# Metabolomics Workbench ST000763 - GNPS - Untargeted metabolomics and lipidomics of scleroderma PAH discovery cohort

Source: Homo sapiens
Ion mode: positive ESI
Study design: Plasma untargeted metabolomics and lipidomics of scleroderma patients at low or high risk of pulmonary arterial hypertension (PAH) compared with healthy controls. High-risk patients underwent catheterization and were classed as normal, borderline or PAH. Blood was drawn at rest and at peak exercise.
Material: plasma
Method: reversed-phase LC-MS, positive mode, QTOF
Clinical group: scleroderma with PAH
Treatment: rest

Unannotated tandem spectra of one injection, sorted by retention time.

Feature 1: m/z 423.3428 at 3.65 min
m_z = np.array([100.1137, 214.9891, 258.9769, 262.9738, 340.1968, 363.0216, 382.1917, 388.2222, 405.3228, 423.3391])
h = np.array([20, 113, 55, 27, 38, 26, 24, 24, 25, 1000])

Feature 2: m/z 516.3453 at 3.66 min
m_z = np.array([59.0629, 100.1130, 101.1106, 101.1163, 123.1196, 256.9594, 396.2798, 401.2198, 417.2657, 458.3781])
h = np.array([59, 1000, 129, 103, 114, 82, 357, 359, 209, 219])

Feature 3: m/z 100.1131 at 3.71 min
m_z = np.array([53.0416, 55.0578, 83.0879, 100.1144])
h = np.array([45, 1000, 713, 560])

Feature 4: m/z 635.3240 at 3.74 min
m_z = np.array([271.2051, 279.1087, 335.1695, 361.0952, 467.1425, 523.1949, 573.1732, 579.2585, 618.1841, 635.3213])
h = np.array([35, 38, 29, 30, 39, 144, 55, 164, 34, 1000])

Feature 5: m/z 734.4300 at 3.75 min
m_z = np.array([100.1134, 184.0726, 327.0769, 391.2838, 616.1760, 635.3223, 638.1508, 674.1893, 674.2160, 734.4227])
h = np.array([41, 36, 43, 40, 471, 219, 30, 56, 51, 1000])

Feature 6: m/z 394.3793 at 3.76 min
m_z = np.array([59.0632, 100.1141, 149.0218, 150.0290, 151.0287, 152.0353, 195.1232, 295.2123, 311.1592, 377.3160])
h = np.array([1000, 50, 80, 199, 159, 88, 168, 59, 72, 93])

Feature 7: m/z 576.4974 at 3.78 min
m_z = np.array([100.1141, 161.1339, 279.2335, 397.3474, 403.3573, 447.3479, 541.4632, 559.3886, 559.4720, 576.4899])
h = np.array([57, 32, 343, 29, 29, 40, 118, 38, 1000, 882])

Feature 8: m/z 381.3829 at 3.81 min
m_z = np.array([88.0721, 100.1156, 127.0863, 172.9460, 196.1393, 252.1089, 260.9564, 298.1870, 336.3232, 381.3827])
h = np.array([66, 90, 91, 137, 79, 75, 111, 82, 226, 1000])

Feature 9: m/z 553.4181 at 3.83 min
m_z = np.array([59.0635, 377.3410, 489.4659, 493.3619, 499.4488, 517.4546, 535.4579, 536.4296, 551.6549, 553.4229])
h = np.array([103, 32, 36, 22, 54, 102, 20, 30, 31, 1000])

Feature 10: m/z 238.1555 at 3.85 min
m_z = np.array([84.0792, 137.0329, 137.0729, 154.0943, 155.0817, 196.1066, 196.1435, 196.9221, 221.1488, 238.1554])
h = np.array([230, 141, 74, 107, 111, 192, 196, 223, 283, 1000])

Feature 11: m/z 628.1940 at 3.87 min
m_z = np.array([207.0323, 223.0630, 266.9995, 281.0506, 341.0175, 355.0676, 371.0995, 429.0859, 445.1194, 628.1923])
h = np.array([78, 243, 172, 186, 170, 927, 1000, 173, 253, 713])

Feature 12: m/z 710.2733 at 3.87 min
m_z = np.array([83.0867, 100.1135, 371.1151, 611.3368, 625.3903, 625.4106, 650.1039, 650.1387, 650.1759, 710.2677])
h = np.array([13, 188, 8, 18, 6, 6, 6, 22, 11, 1000])

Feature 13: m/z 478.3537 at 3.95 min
m_z = np.array([88.0768, 88.1138, 229.0022, 436.1705])
h = np.array([411, 1000, 23, 54])

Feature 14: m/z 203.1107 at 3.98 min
m_z = np.array([83.0026, 101.0122, 101.9506, 120.9449, 143.0179, 143.0447, 143.0548, 161.0980, 162.0327, 203.1133])
h = np.array([1000, 495, 81, 132, 557, 95, 756, 152, 169, 531])

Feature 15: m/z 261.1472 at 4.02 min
m_z = np.array([98.9764, 99.9817, 140.0016, 140.9670, 158.9974, 159.0349, 160.0049, 160.0324, 201.0369, 201.0604])
h = np.array([1000, 272, 133, 155, 130, 295, 225, 284, 132, 464])

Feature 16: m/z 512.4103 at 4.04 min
m_z = np.array([88.1189, 89.0588, 99.0460, 100.1104, 133.0853, 283.1700, 327.2017, 495.3053, 495.3973, 495.4106])
h = np.array([32, 65, 68, 103, 584, 231, 1000, 152, 76, 229])

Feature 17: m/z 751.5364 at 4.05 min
m_z = np.array([100.1130, 184.0639, 184.0757, 647.3652, 751.5380])
h = np.array([78, 8, 12, 131, 1000])

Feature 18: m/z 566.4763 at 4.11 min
m_z = np.array([88.1129, 147.1184, 287.2776, 293.2145, 321.2366, 369.3506, 419.3503, 461.3572, 479.3718, 513.4415])
h = np.array([242, 24, 37, 40, 24, 1000, 101, 42, 444, 29])

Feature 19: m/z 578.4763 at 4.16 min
m_z = np.array([100.1137, 347.1773, 348.1773, 419.3521, 460.3056, 461.3564, 479.3714, 525.4628, 543.4758, 561.4861])
h = np.array([59, 50, 62, 104, 74, 55, 543, 88, 299, 1000])

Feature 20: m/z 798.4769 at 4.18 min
m_z = np.array([149.0230, 184.0735, 279.1566, 391.2837, 431.2287, 563.2847, 699.3743, 780.4890, 780.5493, 798.4744])
h = np.array([56, 49, 31, 337, 27, 32, 74, 24, 110, 1000])

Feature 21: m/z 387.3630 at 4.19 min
m_z = np.array([59.0635, 131.0780, 156.0639, 173.1275, 215.1298, 222.9460, 327.0782, 327.2562, 369.3423, 370.1918])
h = np.array([312, 149, 190, 448, 127, 130, 1000, 157, 167, 167])

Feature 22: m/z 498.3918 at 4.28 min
m_z = np.array([100.1131, 199.0749, 299.1624, 372.9702, 378.2770, 385.0174, 399.2528, 463.1198, 481.3737, 498.3951])
h = np.array([364, 51, 49, 100, 71, 28, 415, 27, 48, 1000])

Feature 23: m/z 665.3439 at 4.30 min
m_z = np.array([119.0875, 133.0652, 237.1652, 307.1219, 429.1851, 531.2718, 545.2562, 605.4207, 605.4519, 665.3504])
h = np.array([150, 128, 174, 91, 112, 139, 104, 133, 107, 1000])

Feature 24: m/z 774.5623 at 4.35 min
m_z = np.array([184.0728, 756.5496, 774.5591])
h = np.array([239, 859, 1000])

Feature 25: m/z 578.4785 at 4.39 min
m_z = np.array([100.1131, 263.2411, 279.2333, 419.3518, 461.3624, 479.3708, 518.3117, 525.4700, 543.4733, 561.4850])
h = np.array([35, 22, 48, 95, 52, 206, 37, 68, 251, 1000])

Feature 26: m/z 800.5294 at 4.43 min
m_z = np.array([184.0730, 782.5630])
h = np.array([198, 1000])

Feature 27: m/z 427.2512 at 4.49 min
m_z = np.array([100.1148, 164.9853, 179.0023, 192.9869, 247.0635, 261.0796, 277.0150, 304.9752, 329.1422, 427.2516])
h = np.array([36, 95, 207, 19, 126, 84, 23, 18, 66, 1000])

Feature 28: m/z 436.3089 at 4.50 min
m_z = np.array([98.9773, 149.0234, 167.0324, 261.1494, 374.2716, 376.2889, 391.2833, 419.1660, 419.3076, 436.3096])
h = np.array([24, 156, 25, 19, 52, 530, 222, 148, 14, 1000])

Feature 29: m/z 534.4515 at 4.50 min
m_z = np.array([100.1144, 361.3268, 414.2700, 418.1540, 433.1400, 433.1553, 435.3468, 439.1256, 474.2623, 534.4504])
h = np.array([290, 120, 86, 140, 148, 84, 810, 301, 225, 1000])

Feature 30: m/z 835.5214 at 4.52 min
m_z = np.array([219.1744, 418.1642, 510.1942, 544.2639, 594.2711, 600.3227, 706.3734, 762.4346, 818.4963, 835.5312])
h = np.array([121, 80, 49, 67, 69, 54, 121, 98, 320, 1000])

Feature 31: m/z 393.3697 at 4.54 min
m_z = np.array([67.0569, 109.1020, 149.0239, 150.0263, 151.0277, 167.0331, 168.0365, 169.0392, 281.1635, 393.3719])
h = np.array([100, 492, 927, 925, 559, 153, 144, 117, 154, 1000])

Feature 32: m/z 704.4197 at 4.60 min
m_z = np.array([509.1863, 605.3156, 621.3026, 643.2992, 644.2950, 645.3025, 704.4283])
h = np.array([43, 237, 26, 102, 1000, 24, 152])

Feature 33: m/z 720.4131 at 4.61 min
m_z = np.array([55.0574, 83.0870, 100.1131, 433.1557, 509.1822, 565.2471, 621.3094, 718.1111, 720.4122])
h = np.array([10, 26, 203, 6, 21, 17, 290, 27, 1000])

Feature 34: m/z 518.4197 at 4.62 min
m_z = np.array([83.0876, 100.1129, 219.1691, 305.1438, 361.1855, 417.1528, 473.3174, 518.4208])
h = np.array([54, 364, 26, 16, 34, 54, 143, 1000])

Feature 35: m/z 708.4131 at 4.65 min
m_z = np.array([88.0771, 88.1135, 335.1784, 453.1228, 509.1842, 565.2446, 621.3083, 706.1370])
h = np.array([191, 1000, 23, 21, 92, 86, 825, 81])

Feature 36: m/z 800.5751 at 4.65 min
m_z = np.array([180.1500, 184.0739, 185.0761, 621.3074, 782.5626, 800.5736])
h = np.array([40, 225, 22, 53, 1000, 894])

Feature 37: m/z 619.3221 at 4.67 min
m_z = np.array([619.1854, 619.2943, 619.4077, 619.4395])
h = np.array([543, 1000, 271, 39])

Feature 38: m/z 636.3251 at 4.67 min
m_z = np.array([271.2012, 453.1263, 509.1995, 510.1843, 533.3061, 565.2317, 565.2499, 619.2709, 621.3085, 622.3338])
h = np.array([133, 63, 84, 51, 34, 89, 71, 148, 1000, 56])

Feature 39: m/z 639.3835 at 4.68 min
m_z = np.array([279.1153, 335.1779, 336.1818, 453.1230, 454.1266, 509.1845, 510.1880, 565.2478, 566.2498, 622.3118])
h = np.array([68, 79, 100, 80, 106, 174, 270, 97, 363, 1000])

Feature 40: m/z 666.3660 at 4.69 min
m_z = np.array([335.1771, 433.1551, 453.1224, 509.1855, 565.2483, 621.3105, 666.3676])
h = np.array([25, 33, 35, 139, 94, 1000, 804])

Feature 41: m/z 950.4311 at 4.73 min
m_z = np.array([313.1436, 509.1838, 565.2510, 621.3083, 638.3354, 643.2916, 950.4330])
h = np.array([20, 41, 78, 1000, 352, 25, 610])

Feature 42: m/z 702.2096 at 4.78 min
m_z = np.array([223.0649, 281.0503, 341.0176, 355.0700, 371.1016, 429.0880, 445.1220, 644.2925, 667.1746, 702.2130])
h = np.array([138, 157, 273, 525, 505, 342, 371, 125, 135, 1000])

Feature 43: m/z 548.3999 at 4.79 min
m_z = np.array([376.3948, 394.3998, 449.2441, 465.2542, 513.4319, 530.3856, 530.4177, 531.2717, 531.4550, 548.4079])
h = np.array([159, 98, 28, 24, 45, 48, 20, 68, 14, 1000])

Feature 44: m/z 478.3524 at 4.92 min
m_z = np.array([70.0657, 88.0766, 88.1135, 100.1110, 281.0454, 418.1641, 428.3625, 433.3177, 433.3340, 478.3516])
h = np.array([41, 444, 1000, 29, 33, 40, 31, 34, 38, 593])

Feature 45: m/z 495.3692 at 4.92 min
m_z = np.array([100.1257, 125.0577, 151.0708, 153.0575, 169.0498, 169.0562, 363.3295, 408.2178, 413.2634, 419.3522])
h = np.array([35, 181, 28, 260, 68, 68, 221, 70, 330, 1000])

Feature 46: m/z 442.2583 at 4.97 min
m_z = np.array([88.1134, 89.1131, 100.1140, 259.9701, 354.3734, 355.3718, 369.2321, 425.2958, 425.3098, 442.2581])
h = np.array([155, 108, 622, 92, 216, 81, 110, 89, 518, 1000])

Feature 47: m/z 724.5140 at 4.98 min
m_z = np.array([100.1130, 102.1292, 119.0832, 184.0753, 625.4054, 625.4304, 665.4944, 683.2326, 722.1931, 724.5242])
h = np.array([38, 22, 19, 22, 68, 34, 16, 108, 16, 1000])

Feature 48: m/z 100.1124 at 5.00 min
m_z = np.array([53.0420, 55.0580, 83.0880, 100.1147])
h = np.array([44, 1000, 706, 548])

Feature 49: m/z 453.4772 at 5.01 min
m_z = np.array([83.0873, 88.1155, 100.1123, 133.0922, 239.1369, 354.3761, 366.3810, 436.3296, 436.3680, 453.4777])
h = np.array([84, 152, 771, 71, 95, 1000, 133, 97, 354, 864])

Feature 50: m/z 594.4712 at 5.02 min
m_z = np.array([86.0978, 100.1125, 205.1203, 397.3747, 437.1865, 477.4109, 487.0686, 559.4797, 577.4838, 594.4728])
h = np.array([24, 400, 30, 31, 22, 34, 34, 49, 50, 1000])

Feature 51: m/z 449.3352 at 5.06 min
m_z = np.array([59.0624, 100.1093, 298.2884, 350.1903, 350.3439, 366.1668, 449.3367])
h = np.array([543, 36, 62, 33, 277, 26, 1000])

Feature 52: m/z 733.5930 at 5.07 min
m_z = np.array([184.0739, 675.5437, 733.5966])
h = np.array([272, 1000, 170])

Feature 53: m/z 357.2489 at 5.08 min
m_z = np.array([93.0681, 118.9219, 136.9282, 162.9464, 222.0242, 236.2391, 296.9899, 340.3224, 348.2430, 357.2496])
h = np.array([53, 63, 39, 160, 98, 34, 38, 41, 106, 1000])

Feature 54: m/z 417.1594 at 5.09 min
m_z = np.array([57.0721, 147.1169, 223.0527, 229.0018, 279.1122, 335.1779, 348.2399, 357.2495, 361.1018, 417.1566])
h = np.array([22, 78, 53, 81, 50, 114, 51, 193, 113, 1000])

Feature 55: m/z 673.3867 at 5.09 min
m_z = np.array([184.0722, 548.0204, 574.4061, 615.1848])
h = np.array([424, 163, 1000, 431])

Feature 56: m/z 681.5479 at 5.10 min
m_z = np.array([59.0626, 468.4813, 474.4675, 498.4852, 509.1839, 565.2459, 621.3098, 622.4773, 639.3231, 681.5485])
h = np.array([15, 14, 22, 151, 25, 21, 149, 301, 12, 1000])

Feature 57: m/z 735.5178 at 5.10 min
m_z = np.array([184.0735, 185.0762, 617.1760, 638.4473, 654.4193, 676.5378, 677.5463, 697.5279, 705.4963, 735.5121])
h = np.array([246, 59, 96, 104, 42, 169, 1000, 156, 30, 314])

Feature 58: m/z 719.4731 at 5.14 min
m_z = np.array([99.0914, 184.0738, 219.1748, 484.2771, 496.2765, 616.3944, 616.4251, 646.3608, 702.4474, 719.4733])
h = np.array([40, 371, 994, 32, 143, 90, 47, 65, 977, 1000])

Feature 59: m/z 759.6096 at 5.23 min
m_z = np.array([184.0735, 701.5580, 759.5983])
h = np.array([259, 1000, 236])

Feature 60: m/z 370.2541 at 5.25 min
m_z = np.array([100.1142, 136.9314, 162.9475, 184.0725, 222.0224, 262.2539, 264.2628, 361.2322, 361.2536, 370.2564])
h = np.array([42, 35, 291, 44, 84, 125, 31, 27, 255, 1000])

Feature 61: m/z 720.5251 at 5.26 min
m_z = np.array([100.1128, 621.3455, 720.5299])
h = np.array([37, 1000, 194])

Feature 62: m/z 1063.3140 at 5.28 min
m_z = np.array([184.0740, 541.4692, 664.4562, 664.4744, 701.5632, 702.5610, 723.5428, 724.5311, 1003.4142, 1063.3245])
h = np.array([112, 41, 27, 27, 439, 384, 521, 179, 41, 1000])

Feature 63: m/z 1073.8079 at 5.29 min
m_z = np.array([540.4634, 664.4724, 723.5375, 724.5615, 1073.8131])
h = np.array([27, 133, 1000, 44, 690])

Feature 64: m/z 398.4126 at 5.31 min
m_z = np.array([59.0634, 100.1135, 340.3573, 353.3608, 368.7433, 380.3303, 381.2878, 381.3452, 381.3728, 398.4088])
h = np.array([1000, 231, 255, 163, 52, 63, 74, 63, 42, 849])

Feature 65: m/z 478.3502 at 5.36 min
m_z = np.array([88.0773, 88.1131, 149.0239, 223.0514, 391.2686, 478.3550])
h = np.array([583, 1000, 29, 26, 34, 637])

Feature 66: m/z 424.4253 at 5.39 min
m_z = np.array([59.0648, 100.1144, 162.9466, 208.1672, 239.1481, 308.2668, 325.2831, 364.2534, 407.3269, 424.4256])
h = np.array([234, 274, 141, 158, 308, 120, 1000, 755, 383, 279])

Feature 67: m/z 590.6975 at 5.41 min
m_z = np.array([100.1136, 144.1140, 429.3789, 470.3701, 530.3716, 573.4889, 590.7035])
h = np.array([235, 26, 137, 191, 152, 158, 1000])

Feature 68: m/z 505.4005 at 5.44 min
m_z = np.array([59.0633, 100.1147, 392.2377, 422.2037, 429.3666, 445.2494, 470.3759, 505.4001])
h = np.array([602, 20, 79, 21, 16, 38, 37, 1000])

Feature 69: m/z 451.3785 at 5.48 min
m_z = np.array([151.0755, 165.0909, 177.0901, 279.1949, 307.2246, 352.3576, 373.3103, 391.3185, 409.3297, 451.3772])
h = np.array([78, 134, 118, 98, 78, 129, 118, 166, 350, 1000])

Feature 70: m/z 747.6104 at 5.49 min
m_z = np.array([184.0731, 491.3715, 689.5547])
h = np.array([507, 23, 1000])

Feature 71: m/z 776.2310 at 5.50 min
m_z = np.array([281.0508, 355.0702, 371.0991, 429.0918, 445.1199, 503.1022, 593.4511, 617.1795, 717.4436, 776.2275])
h = np.array([156, 318, 425, 144, 229, 153, 263, 213, 351, 1000])

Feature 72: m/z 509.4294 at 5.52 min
m_z = np.array([59.0660, 100.1151, 205.0489, 451.3634, 509.4301])
h = np.array([216, 124, 55, 162, 1000])

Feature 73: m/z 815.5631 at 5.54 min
m_z = np.array([184.0717, 219.1742, 233.1881, 599.5015, 752.5184, 756.5522, 757.5388, 780.5206, 798.5217, 815.5590])
h = np.array([169, 173, 68, 273, 60, 51, 310, 105, 66, 1000])

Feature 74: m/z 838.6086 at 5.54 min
m_z = np.array([184.0737, 570.4506, 653.5339, 693.4531, 694.4427, 753.5260, 780.5502, 820.6158, 821.5316, 838.6136])
h = np.array([139, 28, 21, 29, 60, 310, 1000, 59, 23, 434])

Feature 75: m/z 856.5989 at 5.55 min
m_z = np.array([184.0737, 542.3157, 713.4990, 716.4204, 752.5403, 754.5326, 755.5397, 796.4997, 798.5574, 838.6361])
h = np.array([353, 105, 103, 199, 159, 124, 145, 249, 1000, 125])

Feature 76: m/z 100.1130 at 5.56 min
m_z = np.array([53.0413, 55.0580, 83.0875, 100.1136])
h = np.array([42, 1000, 674, 548])

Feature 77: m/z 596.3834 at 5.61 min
m_z = np.array([104.1096, 327.0648, 327.0827, 383.1399, 439.2020, 495.2677, 495.3013, 551.3286, 596.3853])
h = np.array([33, 13, 39, 97, 416, 339, 24, 635, 1000])

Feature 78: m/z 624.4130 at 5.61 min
m_z = np.array([74.0992, 88.1148, 100.1107, 133.0585, 277.1063, 473.3633, 607.4307, 607.4700, 624.4150])
h = np.array([121, 11, 30, 14, 27, 96, 104, 30, 1000])

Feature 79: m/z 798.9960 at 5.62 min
m_z = np.array([124.9962, 184.0742, 796.0278])
h = np.array([155, 1000, 104])

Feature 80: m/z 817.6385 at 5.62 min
m_z = np.array([184.0727, 219.1748, 730.5372])
h = np.array([115, 22, 1000])

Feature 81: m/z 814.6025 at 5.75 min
m_z = np.array([184.0736, 756.5530, 814.6066])
h = np.array([130, 1000, 244])

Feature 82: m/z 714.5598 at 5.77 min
m_z = np.array([184.0730, 502.5015, 520.5100, 542.4900, 573.4886, 666.4814, 703.5726, 704.5637, 714.5576])
h = np.array([333, 25, 24, 212, 108, 354, 1000, 37, 329])

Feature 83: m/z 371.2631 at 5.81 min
m_z = np.array([86.1032, 118.9202, 136.9331, 162.9475, 222.0207, 239.1419, 241.1905, 264.2689, 362.2578, 371.2657])
h = np.array([25, 37, 47, 271, 63, 35, 24, 163, 260, 1000])

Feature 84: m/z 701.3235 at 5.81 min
m_z = np.array([184.0746])
h = np.array([1000])

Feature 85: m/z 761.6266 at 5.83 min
m_z = np.array([184.0737, 703.5726, 761.6197])
h = np.array([254, 1000, 174])

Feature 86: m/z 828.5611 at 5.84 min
m_z = np.array([146.9809, 184.0729, 623.5007, 645.4813, 769.4745, 770.5641, 810.5898])
h = np.array([34, 81, 65, 1000, 870, 73, 40])

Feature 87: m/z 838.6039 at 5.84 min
m_z = np.array([184.0732, 780.5513, 838.6039])
h = np.array([113, 1000, 211])

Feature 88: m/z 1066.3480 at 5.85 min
m_z = np.array([184.0728, 666.4724, 667.4879, 703.5731, 704.5781, 705.5777, 725.5548, 726.5514, 726.5808, 1066.3405])
h = np.array([161, 69, 43, 1000, 424, 28, 659, 312, 67, 927])

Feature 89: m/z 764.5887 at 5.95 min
m_z = np.array([184.0740, 337.2751, 579.5336, 623.5038, 706.5381, 751.5705])
h = np.array([113, 89, 54, 1000, 375, 23])

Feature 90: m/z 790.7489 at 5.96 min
m_z = np.array([184.0734, 369.3523, 404.3905, 605.5435, 627.5346, 628.5371, 732.5552, 751.5719, 752.5781, 763.4510])
h = np.array([142, 1000, 363, 130, 154, 145, 247, 60, 50, 64])

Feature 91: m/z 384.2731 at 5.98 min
m_z = np.array([67.0567, 118.9182, 136.9321, 162.9474, 184.0777, 222.0219, 262.2500, 264.2747, 375.2676, 384.2731])
h = np.array([17, 31, 30, 186, 20, 53, 116, 25, 255, 1000])

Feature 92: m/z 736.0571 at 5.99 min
m_z = np.array([184.0733, 185.0756, 186.0777, 521.5289, 549.4776, 552.5386, 676.5255, 732.5500, 732.5738, 736.0585])
h = np.array([421, 150, 115, 69, 51, 89, 150, 179, 93, 1000])

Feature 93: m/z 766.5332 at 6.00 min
m_z = np.array([184.0724, 583.4704, 623.4978, 624.5015, 625.5087, 695.4429, 707.4567, 708.5428, 733.5535, 754.5342])
h = np.array([686, 227, 100, 125, 1000, 78, 212, 130, 137, 320])

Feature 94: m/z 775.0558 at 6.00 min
m_z = np.array([184.0747, 526.3217, 599.5007, 616.1601, 616.1823, 717.5926, 732.5411, 754.5375, 755.5109, 775.0448])
h = np.array([113, 59, 105, 43, 112, 46, 64, 47, 47, 1000])

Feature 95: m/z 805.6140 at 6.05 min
m_z = np.array([184.0733, 621.4818, 622.4856, 706.5396, 706.5857, 732.5512, 745.4657, 746.4786, 782.5676, 787.6000])
h = np.array([1000, 102, 552, 70, 97, 756, 63, 506, 144, 36])

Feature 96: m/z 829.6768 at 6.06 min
m_z = np.array([184.0730, 624.5031, 645.4818, 646.4866, 732.5476, 754.5212, 769.4750, 770.4770, 771.5601, 829.6742])
h = np.array([155, 70, 120, 784, 33, 36, 71, 1000, 36, 586])

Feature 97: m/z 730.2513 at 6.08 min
m_z = np.array([124.9981, 184.0742, 185.0785, 544.5179, 668.4995, 705.5865, 712.5909, 727.5704])
h = np.array([29, 1000, 96, 27, 48, 136, 36, 228])

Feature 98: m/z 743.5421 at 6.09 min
m_z = np.array([146.9834, 184.0728, 185.0793, 476.3152, 549.4852, 571.4684, 695.4602, 732.5537, 733.5401, 733.5711])
h = np.array([23, 357, 27, 26, 48, 85, 174, 1000, 44, 42])

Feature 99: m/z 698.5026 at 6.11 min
m_z = np.array([119.0861, 413.3262, 547.3956, 561.3813, 681.4695, 698.4966])
h = np.array([181, 33, 45, 26, 1000, 471])

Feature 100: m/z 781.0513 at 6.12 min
m_z = np.array([184.0733, 550.3284, 597.4837, 721.4591, 721.4830, 732.5486, 733.5606, 754.5422, 755.5366, 781.0482])
h = np.array([494, 79, 212, 123, 130, 89, 87, 122, 160, 1000])
